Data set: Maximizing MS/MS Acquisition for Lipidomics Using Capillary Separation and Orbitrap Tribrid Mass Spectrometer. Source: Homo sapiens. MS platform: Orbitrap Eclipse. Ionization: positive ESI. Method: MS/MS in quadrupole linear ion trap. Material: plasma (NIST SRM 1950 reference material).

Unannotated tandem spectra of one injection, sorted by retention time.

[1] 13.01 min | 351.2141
57.0150 = 23; 81.0961 = 26; 84.0100 = 19; 95.0980 = 19; 96.9700 = 12; 101.0840 = 100; 102.0410 = 41; 121.0321 = 14; 123.1180 = 83; 132.9940 = 47; 135.1080 = 17; 137.1080 = 14; 143.0850 = 20; 143.9570 = 14; 147.1390 = 18; 151.0930 = 12; 171.1460 = 44; 172.1130 = 37; 184.0311 = 25; 189.1641 = 13; 193.1590 = 28; 202.0981 = 54; 219.1670 = 88; 227.9491 = 28; 239.0120 = 13; 249.0760 = 15; 315.1060 = 14; 333.2420 = 41

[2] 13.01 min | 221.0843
42.9640 = 3; 56.9651 = 5; 69.0000 = 4; 73.0041 = 22; 75.0391 = 7; 81.0120 = 3; 83.0591 = 3; 91.0220 = 23; 93.0620 = 9; 95.1330 = 5; 105.0480 = 5; 107.0660 = 4; 117.0760 = 3; 121.0710 = 4; 135.0681 = 4; 139.0700 = 4; 145.0450 = 2; 149.0231 = 100; 163.1310 = 2; 164.9831 = 3; 166.9610 = 5; 177.0941 = 10; 181.0040 = 3; 195.1340 = 4; 205.2020 = 4; 208.0570 = 3; 208.9171 = 26; 210.9760 = 6

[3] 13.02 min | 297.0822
54.9761 = 9; 56.9441 = 16; 69.0601 = 6; 70.9270 = 6; 73.0080 = 15; 74.0480 = 5; 81.0190 = 10; 82.9910 = 8; 90.9290 = 12; 92.0800 = 6; 95.1070 = 14; 98.9660 = 6; 132.9900 = 15; 134.0991 = 39; 145.1310 = 6; 165.1911 = 6; 225.0761 = 13; 226.0400 = 18; 226.8270 = 8; 227.2470 = 9; 228.0200 = 26; 265.9861 = 10; 267.9510 = 18; 280.1681 = 22; 281.0070 = 7; 281.9960 = 100; 283.1151 = 10; 284.0200 = 96

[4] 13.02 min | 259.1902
57.0470 = 88; 68.9590 = 47; 81.0290 = 50; 83.0500 = 48; 95.0360 = 83; 101.1240 = 52; 104.9090 = 60; 107.0751 = 59; 109.0231 = 91; 111.0060 = 100; 118.9740 = 44; 121.0420 = 84; 123.0840 = 75; 128.9241 = 89; 131.0491 = 72; 146.9640 = 55; 149.0321 = 67; 159.0781 = 45; 171.0881 = 47; 173.0880 = 96; 175.0950 = 71; 185.0091 = 43; 199.1250 = 78; 202.9780 = 50; 212.9271 = 48; 217.0211 = 65; 231.0541 = 76; 241.1510 = 84

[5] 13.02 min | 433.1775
69.0190 = 5; 85.1210 = 3; 98.9420 = 16; 111.0530 = 3; 119.0340 = 100; 120.0731 = 55; 129.0111 = 3; 133.1490 = 2; 135.0331 = 36; 136.1021 = 18; 147.0311 = 3; 210.8670 = 5; 282.0970 = 3; 416.3231 = 3

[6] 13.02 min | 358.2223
54.9160 = 6; 81.0130 = 3; 85.0190 = 11; 99.0780 = 100; 191.1310 = 10; 225.0421 = 5; 269.0410 = 15

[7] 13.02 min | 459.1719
73.0661 = 5; 91.0201 = 6; 119.0900 = 100; 120.1140 = 7; 123.0960 = 6; 133.1020 = 10; 135.0750 = 23; 149.0070 = 12; 150.0201 = 4; 166.9710 = 11; 167.9520 = 5; 216.1001 = 14; 221.0390 = 7; 222.0860 = 9; 224.9960 = 14; 225.9110 = 8; 226.2381 = 7; 239.0851 = 11; 240.0030 = 9; 246.1660 = 12; 281.0450 = 4; 296.2430 = 4; 299.1260 = 7; 299.8160 = 7; 300.1971 = 4; 370.1671 = 5; 415.2141 = 6; 442.2050 = 4

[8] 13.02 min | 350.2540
55.9440 = 5; 56.8991 = 8; 74.0320 = 16; 81.1001 = 8; 82.9651 = 5; 99.0020 = 14; 105.0231 = 11; 109.0921 = 6; 115.0590 = 11; 132.1391 = 5; 133.0141 = 41; 135.0530 = 13; 142.1660 = 10; 143.0600 = 29; 145.0290 = 6; 147.0350 = 7; 148.0400 = 8; 159.0240 = 8; 171.1240 = 100; 177.0230 = 22; 202.1210 = 24; 209.0790 = 9; 218.1550 = 5; 243.0930 = 8; 251.1881 = 5; 332.1600 = 16; 333.2321 = 7; 350.2510 = 82

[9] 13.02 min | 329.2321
56.9670 = 5; 81.0150 = 5; 82.9930 = 6; 95.0561 = 8; 97.0640 = 7; 99.0001 = 100; 101.0750 = 5; 109.0720 = 5; 111.0780 = 7; 120.9961 = 4; 125.0300 = 4; 129.0610 = 8; 135.1510 = 5; 147.0751 = 4; 157.0381 = 4; 163.0130 = 4; 174.9810 = 11; 177.0890 = 4; 197.0930 = 5; 203.0640 = 4; 209.1420 = 5; 222.0551 = 6; 225.0690 = 6; 227.1900 = 4; 239.0831 = 4; 239.9410 = 9; 240.2790 = 5; 311.1620 = 8

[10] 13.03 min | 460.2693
72.9820 = 14; 90.9021 = 15; 119.1230 = 100; 120.1190 = 51; 123.0331 = 10; 133.0170 = 19; 135.0290 = 12; 136.0380 = 17; 142.0310 = 11; 148.9170 = 35; 149.9360 = 11; 164.9490 = 24; 167.0020 = 27; 168.9601 = 13; 220.9810 = 14; 223.0261 = 18; 224.9701 = 40; 226.0501 = 19; 227.0660 = 35; 239.0071 = 34; 241.0771 = 31; 284.8811 = 13; 297.1821 = 10; 299.1820 = 15; 299.9920 = 15; 301.1230 = 21; 405.2360 = 16; 415.2320 = 15

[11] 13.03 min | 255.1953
54.9450 = 15; 57.0271 = 39; 66.9821 = 11; 69.0320 = 28; 71.0740 = 11; 80.9851 = 18; 82.9720 = 22; 85.0920 = 11; 95.0181 = 21; 99.1000 = 10; 107.1050 = 9; 109.1401 = 20; 110.9920 = 15; 121.0730 = 16; 123.0871 = 11; 135.1290 = 16; 137.1690 = 16; 139.1660 = 9; 149.1091 = 15; 157.1131 = 32; 163.0670 = 10; 171.0601 = 9; 173.2070 = 12; 195.0361 = 32; 199.0930 = 100; 209.1030 = 12; 213.0880 = 15; 237.1391 = 17

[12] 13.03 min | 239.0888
54.9150 = 17; 57.0271 = 70; 69.0120 = 19; 71.0360 = 15; 73.0011 = 25; 81.0260 = 27; 85.0430 = 18; 89.0451 = 25; 91.0220 = 62; 93.0270 = 13; 95.0860 = 40; 99.0020 = 13; 105.0300 = 46; 109.0831 = 25; 119.0940 = 25; 120.9901 = 17; 123.0701 = 45; 133.0001 = 23; 137.1380 = 19; 151.0380 = 13; 153.0640 = 15; 163.1450 = 16; 165.0240 = 26; 175.0591 = 13; 179.0980 = 16; 183.0810 = 21; 193.1610 = 19; 221.0961 = 100

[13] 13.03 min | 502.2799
71.0460 = 14; 74.0090 = 14; 89.0190 = 96; 102.0320 = 22; 119.0720 = 96; 120.1391 = 38; 121.0411 = 100; 123.0971 = 21; 149.0720 = 31; 165.0560 = 14; 166.9130 = 18; 169.1380 = 13; 184.1340 = 14; 202.0731 = 13; 227.1160 = 26; 280.9160 = 30; 299.0770 = 96; 331.1460 = 13; 359.2690 = 21; 409.1050 = 98; 414.8970 = 28; 415.2680 = 18; 416.3610 = 11; 442.9370 = 13; 454.9830 = 12; 467.3230 = 24; 470.9940 = 12; 485.2090 = 19

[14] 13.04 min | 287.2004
54.9450 = 20; 56.9550 = 26; 68.9841 = 66; 81.0310 = 18; 83.0470 = 20; 84.9971 = 28; 95.0810 = 22; 99.0011 = 81; 109.0570 = 25; 123.0470 = 24; 124.9840 = 18; 146.9570 = 17; 159.0701 = 21; 161.0300 = 37; 161.9080 = 17; 170.9561 = 29; 175.0550 = 19; 185.1761 = 17; 199.1530 = 20; 201.0591 = 21; 203.1210 = 18; 213.1010 = 29; 227.0530 = 41; 241.1161 = 22; 245.0450 = 23; 251.2170 = 20; 259.1650 = 18; 269.1500 = 100

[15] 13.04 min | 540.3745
89.0070 = 30; 100.9661 = 19; 104.1170 = 14; 114.1231 = 9; 144.9900 = 15; 151.0930 = 20; 155.0310 = 39; 172.9191 = 11; 177.0230 = 9; 183.9711 = 11; 189.1130 = 31; 197.2200 = 32; 207.1040 = 72; 213.0961 = 9; 225.0461 = 10; 241.0060 = 11; 245.0410 = 12; 261.0911 = 100; 291.1270 = 9; 299.2661 = 15; 301.1980 = 9; 305.3031 = 17; 317.0150 = 12; 361.1940 = 63; 402.4060 = 9; 418.9510 = 10; 505.3521 = 15; 522.2971 = 13

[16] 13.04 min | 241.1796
54.8951 = 52; 56.9581 = 100; 67.1000 = 38; 69.0471 = 96; 70.9130 = 28; 81.1140 = 75; 83.0201 = 57; 85.0380 = 30; 90.9231 = 25; 93.0581 = 39; 95.0680 = 79; 97.0710 = 51; 104.9010 = 35; 109.0881 = 77; 121.0870 = 38; 123.1131 = 23; 135.0980 = 30; 137.1130 = 21; 140.9551 = 31; 148.9470 = 22; 158.9300 = 25; 165.0141 = 26; 181.0390 = 30; 185.0940 = 41; 195.0330 = 29; 199.0570 = 41; 213.0040 = 25; 223.1411 = 63

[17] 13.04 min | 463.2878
73.0680 = 10; 91.0410 = 15; 105.0450 = 4; 109.1031 = 4; 123.1460 = 4; 133.0841 = 8; 149.0400 = 12; 158.9790 = 5; 161.0780 = 6; 166.9640 = 8; 191.0720 = 8; 223.1440 = 5; 224.9780 = 4; 226.0760 = 4; 245.2720 = 5; 253.0841 = 4; 257.1710 = 9; 337.1631 = 8; 340.9800 = 7; 341.9261 = 21; 343.0110 = 4; 344.0650 = 4; 358.9780 = 37; 360.0001 = 100; 365.3030 = 11; 389.0820 = 4; 430.0740 = 43; 446.0960 = 10

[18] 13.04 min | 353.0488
81.0321 = 62; 83.0290 = 25; 85.0580 = 19; 99.0011 = 94; 100.0570 = 28; 119.0281 = 37; 121.1221 = 39; 123.1211 = 64; 124.1090 = 36; 132.9901 = 44; 137.1310 = 22; 161.0900 = 20; 165.0030 = 31; 191.1400 = 26; 202.8000 = 19; 223.2570 = 31; 237.1060 = 24; 250.9691 = 24; 252.8770 = 20; 265.0261 = 40; 279.2241 = 45; 283.2961 = 33; 293.1001 = 58; 295.1480 = 19; 297.1411 = 67; 307.1181 = 25; 317.1970 = 21; 335.2120 = 100

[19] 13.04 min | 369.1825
57.0400 = 2; 73.0500 = 5; 82.9561 = 7; 91.0800 = 8; 149.0421 = 92; 167.0650 = 84; 225.0200 = 7; 227.0291 = 2; 257.0610 = 4; 281.0320 = 17; 283.0740 = 7; 298.9540 = 100; 308.9920 = 2; 313.0771 = 11; 327.0570 = 42; 351.0750 = 2

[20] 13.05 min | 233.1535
54.9170 = 60; 56.9341 = 100; 58.9990 = 47; 69.0470 = 67; 82.9910 = 59; 91.0871 = 32; 93.0350 = 47; 95.1170 = 91; 105.0040 = 85; 107.0990 = 90; 108.9870 = 67; 119.1131 = 38; 121.0920 = 100; 123.0110 = 59; 133.0851 = 31; 135.0730 = 92; 137.1161 = 48; 148.8730 = 42; 149.1910 = 39; 151.0290 = 29; 158.9760 = 64; 163.1530 = 67; 176.8601 = 56; 177.2040 = 31; 191.0100 = 79; 214.8860 = 46; 215.2040 = 60; 218.1500 = 45

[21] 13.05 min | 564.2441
69.0031 = 4; 80.9661 = 3; 104.0641 = 3; 105.0500 = 5; 105.9611 = 8; 107.1390 = 3; 119.1100 = 100; 120.0660 = 6; 133.1010 = 15; 134.0130 = 19; 135.0361 = 12; 146.9250 = 5; 165.0520 = 2; 184.0890 = 11; 266.0131 = 3; 267.9100 = 3; 293.0611 = 12; 293.9780 = 7; 317.1040 = 2; 343.1840 = 2; 351.1350 = 3; 401.0360 = 4; 429.2620 = 2; 430.2350 = 4; 451.2010 = 2; 528.2720 = 3; 546.3190 = 4; 547.0480 = 3

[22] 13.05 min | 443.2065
72.9590 = 7; 91.0240 = 9; 98.9961 = 4; 102.0390 = 5; 119.0581 = 75; 120.0411 = 3; 121.0620 = 4; 123.1550 = 6; 133.0970 = 13; 135.1020 = 5; 136.8510 = 4; 146.9770 = 6; 149.0140 = 28; 162.9940 = 5; 167.0230 = 20; 203.2040 = 4; 220.8090 = 8; 221.1111 = 59; 239.0590 = 100; 281.0440 = 8; 284.9020 = 10; 299.0340 = 21; 301.2071 = 3; 343.2151 = 5; 354.9410 = 11; 355.3321 = 3; 390.2361 = 5; 425.2041 = 5

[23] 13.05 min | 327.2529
56.9450 = 10; 67.0070 = 5; 68.9650 = 4; 76.9380 = 4; 94.9911 = 12; 97.0380 = 6; 99.0760 = 100; 107.0740 = 4; 109.0671 = 4; 113.1000 = 4; 123.0681 = 6; 135.1340 = 5; 137.0310 = 4; 147.1020 = 4; 152.1050 = 4; 153.0860 = 25; 171.0820 = 7; 174.9111 = 15; 175.2140 = 5; 215.1881 = 7; 228.1640 = 9; 229.0440 = 7; 232.9951 = 40; 251.0440 = 23; 253.1280 = 6; 291.1860 = 6; 299.0721 = 4; 309.1230 = 12

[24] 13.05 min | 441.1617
99.0070 = 33; 119.0770 = 100; 123.1020 = 3; 133.0380 = 4; 135.0490 = 4; 184.0520 = 3; 352.1610 = 16; 423.1071 = 2

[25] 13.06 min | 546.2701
88.0170 = 5; 105.0450 = 3; 119.0971 = 100; 119.9471 = 28; 123.0010 = 6; 130.0391 = 7; 132.9820 = 56; 158.1570 = 3; 164.9821 = 5; 189.2230 = 3; 196.9350 = 6; 239.0251 = 4; 251.0591 = 3; 291.1860 = 4; 319.1691 = 4; 396.0080 = 3; 415.7310 = 3; 421.0780 = 4; 426.0921 = 3; 435.3630 = 3; 450.8911 = 3; 475.2280 = 3; 478.2130 = 4; 505.1011 = 3; 511.4010 = 3; 529.0861 = 6; 530.1910 = 7; 530.6840 = 4

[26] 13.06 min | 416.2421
119.1011 = 100; 120.0660 = 61; 121.1050 = 18; 133.0430 = 3; 135.0110 = 4

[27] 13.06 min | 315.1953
54.9670 = 24; 57.0090 = 22; 68.9680 = 9; 71.0930 = 20; 81.0290 = 23; 91.0031 = 82; 91.9830 = 51; 93.0760 = 22; 97.0820 = 16; 109.1430 = 13; 121.1211 = 31; 123.0741 = 13; 133.0820 = 22; 139.1270 = 49; 149.0401 = 54; 149.8970 = 28; 150.9520 = 28; 185.1111 = 16; 187.1460 = 65; 203.0860 = 50; 213.1461 = 10; 223.0641 = 56; 225.0271 = 100; 226.0590 = 23; 227.0980 = 35; 269.2661 = 16; 297.2390 = 12; 299.0560 = 23

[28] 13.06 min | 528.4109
56.9961 = 26; 58.8900 = 22; 70.9990 = 32; 83.0260 = 14; 85.0471 = 57; 87.0261 = 17; 88.1020 = 43; 89.1030 = 86; 99.1351 = 12; 100.1170 = 22; 114.0130 = 50; 117.1361 = 18; 119.1340 = 45; 120.1320 = 13; 123.1221 = 22; 133.1631 = 100; 135.1520 = 21; 177.0891 = 34; 184.2231 = 20; 184.9811 = 16; 202.1150 = 16; 273.0840 = 34; 283.1400 = 14; 327.0780 = 34; 328.2071 = 13; 457.3500 = 19; 497.9761 = 12; 511.4940 = 47

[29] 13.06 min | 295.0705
56.9341 = 8; 72.9560 = 11; 81.0701 = 3; 83.0250 = 3; 84.9670 = 4; 91.1180 = 29; 95.0491 = 3; 97.0660 = 2; 101.0740 = 3; 109.0860 = 3; 123.0701 = 4; 133.1501 = 9; 137.0560 = 5; 161.0480 = 5; 165.0960 = 5; 175.1320 = 4; 179.1070 = 3; 193.0820 = 6; 203.1430 = 2; 204.0700 = 3; 217.0640 = 4; 221.1651 = 10; 222.1570 = 10; 225.0090 = 100; 226.9841 = 16; 239.0750 = 3; 249.1700 = 3; 277.2250 = 6

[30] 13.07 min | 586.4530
71.0240 = 5; 87.0230 = 13; 89.0920 = 35; 97.0631 = 4; 102.0680 = 7; 119.0770 = 10; 123.0640 = 8; 133.1340 = 34; 154.9700 = 4; 177.0430 = 20; 195.1181 = 6; 203.1201 = 5; 282.0700 = 5; 283.2141 = 4; 307.0320 = 4; 322.2470 = 5; 327.2480 = 9; 371.2430 = 21; 386.4160 = 5; 397.7540 = 4; 423.1230 = 10; 429.0260 = 4; 451.1700 = 35; 452.2070 = 100; 452.9691 = 4; 486.1261 = 8; 568.3540 = 5; 569.2820 = 8

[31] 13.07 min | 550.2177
90.9691 = 18; 149.0040 = 48; 149.8851 = 19; 221.0410 = 61; 222.0491 = 77; 223.0050 = 51; 224.0401 = 46; 224.9771 = 44; 226.0760 = 55; 227.0480 = 77; 227.9811 = 31; 239.0410 = 84; 240.0121 = 92; 241.1120 = 100; 242.0060 = 75; 295.1991 = 33; 296.2010 = 26; 298.0960 = 44; 299.0270 = 24; 300.1530 = 39; 300.7980 = 30; 301.8651 = 36; 356.1490 = 23; 369.1151 = 20; 370.2090 = 21; 371.0840 = 52; 372.0740 = 38; 535.3370 = 23

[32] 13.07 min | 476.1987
72.9901 = 22; 102.0471 = 52; 123.0691 = 48; 148.8670 = 39; 184.1440 = 25; 202.0690 = 100; 222.0890 = 38; 223.1710 = 32; 223.9410 = 24; 224.9361 = 32; 225.9790 = 24; 226.9471 = 50; 228.2170 = 28; 240.0320 = 30; 241.0700 = 42; 242.0271 = 33; 284.1131 = 21; 285.1620 = 26; 297.1260 = 28; 298.1570 = 50; 300.8290 = 42; 302.0330 = 32; 334.7390 = 44; 335.1490 = 39; 370.1711 = 23; 371.0350 = 25; 372.0031 = 68; 412.3860 = 35

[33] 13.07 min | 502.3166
71.0470 = 4; 86.0770 = 4; 88.0731 = 100; 89.0451 = 22; 90.9330 = 4; 102.0680 = 4; 119.1581 = 25; 119.9890 = 9; 121.0401 = 22; 123.0190 = 7; 149.0120 = 8; 160.9821 = 3; 167.0200 = 8; 207.0510 = 3; 227.1541 = 9; 259.1681 = 3; 281.0650 = 6; 298.9101 = 24; 344.9630 = 10; 358.9261 = 5; 409.0391 = 13; 409.3771 = 5; 411.3510 = 3; 415.0731 = 8; 416.3631 = 6; 467.4280 = 4; 475.0891 = 4; 485.1890 = 7

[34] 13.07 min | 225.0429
54.9431 = 100; 57.0081 = 19; 67.0231 = 5; 68.9980 = 14; 71.0630 = 7; 72.9931 = 19; 79.0210 = 4; 80.9901 = 9; 83.0421 = 51; 85.0290 = 7; 93.0420 = 6; 95.0831 = 19; 97.0780 = 8; 100.1121 = 6; 107.0660 = 11; 110.9740 = 6; 121.0700 = 15; 123.1250 = 14; 125.0370 = 5; 133.0010 = 4; 135.0860 = 9; 149.0970 = 7; 151.0511 = 7; 152.9960 = 7; 157.0681 = 5; 181.0820 = 5; 191.0790 = 5; 209.2171 = 17

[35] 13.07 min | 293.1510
56.9650 = 6; 58.9780 = 3; 68.9791 = 3; 81.0790 = 4; 83.0890 = 3; 95.1310 = 5; 101.0301 = 18; 102.1050 = 2; 109.0670 = 3; 111.1060 = 3; 121.1540 = 4; 123.0090 = 100; 125.1360 = 2; 149.0140 = 7; 152.9640 = 2; 181.0700 = 3; 190.9130 = 2; 197.0740 = 16; 202.1170 = 3; 209.1180 = 4; 219.0250 = 6; 233.0880 = 4; 237.0900 = 7; 247.2080 = 2; 275.0510 = 4

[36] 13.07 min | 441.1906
99.0540 = 38; 102.0050 = 2; 119.1180 = 100; 123.0430 = 2; 133.0550 = 5; 135.0040 = 8; 181.0600 = 3; 184.1241 = 3; 352.0431 = 16

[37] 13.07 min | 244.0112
54.9831 = 80; 56.9820 = 11; 58.0021 = 5; 69.0360 = 5; 73.0100 = 20; 81.1050 = 6; 83.0630 = 100; 84.9300 = 9; 97.1310 = 10; 102.1410 = 9; 109.0301 = 6; 111.8651 = 5; 114.0681 = 5; 121.0881 = 7; 123.0190 = 9; 131.9910 = 6; 141.1481 = 5; 144.0281 = 10; 145.9851 = 6; 148.0880 = 4; 148.9191 = 5; 159.9061 = 23; 169.9740 = 5; 188.0461 = 10; 191.1350 = 5; 198.0690 = 4; 216.0100 = 10; 226.0710 = 14

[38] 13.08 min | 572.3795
67.0040 = 4; 73.0380 = 3; 85.1041 = 7; 89.0711 = 12; 109.0531 = 9; 114.1211 = 3; 119.0500 = 8; 123.1280 = 3; 133.0850 = 22; 154.9580 = 9; 173.0820 = 3; 177.1660 = 4; 184.0381 = 2; 243.2081 = 3; 293.2271 = 4; 383.2361 = 100; 387.3560 = 2; 415.2851 = 2; 448.4081 = 3; 468.3320 = 3; 554.3361 = 3; 555.3530 = 3

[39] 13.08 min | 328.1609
57.0170 = 10; 68.9331 = 6; 71.0580 = 4; 73.0541 = 10; 83.0270 = 4; 91.0210 = 9; 95.0410 = 5; 98.9580 = 19; 102.0620 = 6; 123.1120 = 9; 125.1271 = 4; 135.1110 = 5; 143.1071 = 5; 145.0741 = 5; 153.0391 = 5; 154.0681 = 7; 202.1221 = 13; 221.0150 = 85; 225.0290 = 40; 226.8570 = 6; 227.1980 = 6; 229.1320 = 4; 232.7890 = 4; 233.8161 = 7; 234.2121 = 5; 238.2050 = 4; 239.0211 = 100; 310.0410 = 7

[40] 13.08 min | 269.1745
54.9460 = 42; 56.9901 = 47; 67.0710 = 13; 69.0731 = 70; 71.0820 = 22; 81.0640 = 24; 83.0540 = 41; 85.0890 = 26; 95.0930 = 40; 97.1060 = 25; 99.0571 = 100; 107.1320 = 21; 109.0250 = 79; 111.1190 = 26; 121.0611 = 29; 123.1281 = 54; 125.0330 = 12; 127.1311 = 10; 135.0790 = 23; 137.1151 = 18; 149.1310 = 28; 163.0421 = 20; 177.0860 = 9; 181.0450 = 23; 191.2351 = 19; 209.1170 = 26; 213.0710 = 14; 251.1690 = 22

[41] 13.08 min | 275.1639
57.0590 = 5; 69.0220 = 3; 77.0561 = 3; 81.0691 = 3; 85.0191 = 6; 89.0490 = 2; 95.0960 = 7; 97.1090 = 2; 105.0520 = 100; 109.0580 = 4; 123.0421 = 5; 135.1000 = 3; 147.0560 = 3; 149.1540 = 4; 159.0970 = 4; 161.1770 = 2; 163.0020 = 3; 165.0490 = 5; 172.9720 = 4; 175.0940 = 4; 186.9870 = 5; 196.9460 = 62; 215.1090 = 6; 217.2330 = 3; 219.1600 = 6; 233.1770 = 3; 247.0480 = 2; 257.2130 = 11

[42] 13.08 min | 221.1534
56.9981 = 36; 58.0540 = 13; 72.9681 = 27; 73.9850 = 19; 80.9610 = 4; 87.0240 = 8; 89.0500 = 4; 91.1141 = 100; 91.9980 = 47; 95.0281 = 11; 96.1100 = 8; 122.0391 = 4; 133.9950 = 7; 137.0240 = 16; 138.0580 = 37; 147.9941 = 5; 151.0220 = 4; 152.1580 = 9; 161.0891 = 7; 162.0800 = 29; 164.9250 = 18; 166.0450 = 43; 176.0440 = 18; 179.1001 = 9; 180.0320 = 54; 194.1300 = 23; 204.0940 = 7; 207.0251 = 4

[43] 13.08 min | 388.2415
56.9860 = 14; 71.0861 = 18; 73.0121 = 15; 73.9890 = 10; 80.9190 = 11; 83.0990 = 8; 91.0340 = 9; 101.0900 = 22; 111.0960 = 64; 123.1220 = 15; 129.0750 = 100; 133.1320 = 11; 143.0360 = 15; 147.0580 = 61; 168.9970 = 6; 184.1030 = 7; 202.1710 = 26; 226.0230 = 9; 227.0650 = 13; 228.0500 = 10; 284.3070 = 9; 284.8781 = 13; 285.3250 = 9; 300.0010 = 7; 331.9170 = 6; 332.2690 = 15; 354.9860 = 16; 355.3070 = 10

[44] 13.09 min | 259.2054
54.9921 = 31; 56.9050 = 63; 81.0800 = 31; 83.0800 = 40; 95.0430 = 33; 100.9970 = 71; 105.0431 = 30; 109.1210 = 25; 121.0930 = 24; 122.9590 = 31; 129.0761 = 39; 133.0651 = 28; 134.9250 = 25; 147.1031 = 27; 161.0410 = 29; 163.1081 = 28; 171.0480 = 44; 173.0241 = 100; 175.1130 = 50; 185.1431 = 25; 189.0480 = 47; 199.0681 = 72; 201.0691 = 29; 203.1411 = 81; 213.1151 = 34; 216.9950 = 31; 231.1890 = 46; 241.1310 = 64

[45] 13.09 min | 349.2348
56.9381 = 47; 81.1110 = 27; 83.0891 = 19; 85.1211 = 22; 100.1260 = 15; 102.1261 = 17; 107.0520 = 15; 109.0940 = 23; 120.9891 = 19; 143.1460 = 17; 147.0390 = 100; 148.9981 = 66; 151.0880 = 15; 163.1570 = 15; 164.9970 = 29; 184.0420 = 22; 185.1610 = 16; 202.1830 = 19; 203.1290 = 21; 247.1460 = 20; 261.2130 = 15; 285.2740 = 18; 288.9650 = 18; 291.1511 = 47; 293.1910 = 15; 303.2360 = 28; 313.1350 = 18; 331.2170 = 54

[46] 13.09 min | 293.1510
57.0491 = 22; 123.0441 = 4; 123.9911 = 2; 161.0701 = 33; 164.9690 = 17; 174.9940 = 9; 179.1071 = 7; 193.0481 = 3; 203.0840 = 36; 221.1420 = 100; 277.1740 = 3

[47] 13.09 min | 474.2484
59.9211 = 16; 68.9730 = 3; 81.0240 = 2; 83.0241 = 3; 111.0240 = 3; 119.1100 = 100; 123.1441 = 4; 127.0790 = 2; 129.0271 = 3; 133.0180 = 9; 135.0410 = 8; 169.0850 = 3; 171.0531 = 2; 216.2190 = 3; 260.0830 = 4; 323.1380 = 3; 457.2210 = 6

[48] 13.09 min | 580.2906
89.0351 = 3; 98.9790 = 4; 110.8721 = 6; 117.1051 = 3; 119.0861 = 100; 129.1160 = 4; 133.0910 = 25; 133.8221 = 4; 135.0110 = 4; 149.0310 = 22; 151.0561 = 3; 265.0750 = 5; 279.1041 = 15; 284.8010 = 3; 294.8361 = 4; 295.1800 = 5; 320.2340 = 4; 358.1011 = 4; 410.9090 = 3; 421.1201 = 3; 429.3911 = 12; 437.2690 = 3; 470.1360 = 4; 495.1990 = 5; 514.2861 = 3; 527.2921 = 4; 545.3271 = 5; 565.2000 = 5

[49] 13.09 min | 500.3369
57.0041 = 4; 58.9470 = 6; 71.0551 = 3; 74.0630 = 29; 85.0290 = 3; 86.0211 = 12; 88.0280 = 10; 89.0840 = 16; 102.1291 = 100; 119.1091 = 14; 122.9961 = 3; 133.0310 = 9; 135.0950 = 3; 136.9971 = 4; 157.0771 = 4; 175.0910 = 4; 177.1010 = 6; 198.2501 = 3; 201.2050 = 4; 306.1731 = 9; 387.2801 = 3; 399.4520 = 3; 429.3371 = 5; 436.0010 = 3; 447.2460 = 3; 451.4290 = 3; 465.2031 = 4; 483.1971 = 5

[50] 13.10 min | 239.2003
44.9101 = 21; 54.9650 = 14; 56.8910 = 56; 68.9950 = 11; 71.0641 = 12; 72.9401 = 20; 81.0500 = 24; 83.0290 = 12; 89.0450 = 29; 91.0011 = 91; 95.0831 = 29; 104.9751 = 57; 109.0860 = 29; 111.0430 = 13; 123.0660 = 47; 133.1090 = 27; 134.9701 = 12; 137.0690 = 30; 149.0831 = 11; 153.0211 = 11; 161.0750 = 13; 163.0531 = 13; 165.0851 = 21; 179.1870 = 13; 183.0191 = 13; 193.0950 = 22; 197.1221 = 15; 221.1720 = 100

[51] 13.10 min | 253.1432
54.9921 = 32; 56.9571 = 100; 67.0931 = 27; 68.9980 = 55; 71.0170 = 38; 80.9840 = 49; 83.1120 = 34; 85.0370 = 30; 93.1090 = 24; 95.1330 = 69; 97.0690 = 40; 98.9741 = 59; 106.9650 = 18; 109.0960 = 60; 123.1050 = 50; 133.0470 = 27; 137.0671 = 24; 141.0901 = 46; 146.9861 = 16; 151.1030 = 24; 175.1260 = 16; 179.0890 = 34; 193.0911 = 14; 197.0970 = 62; 207.1970 = 18; 211.1200 = 15; 225.1690 = 14; 235.1290 = 71
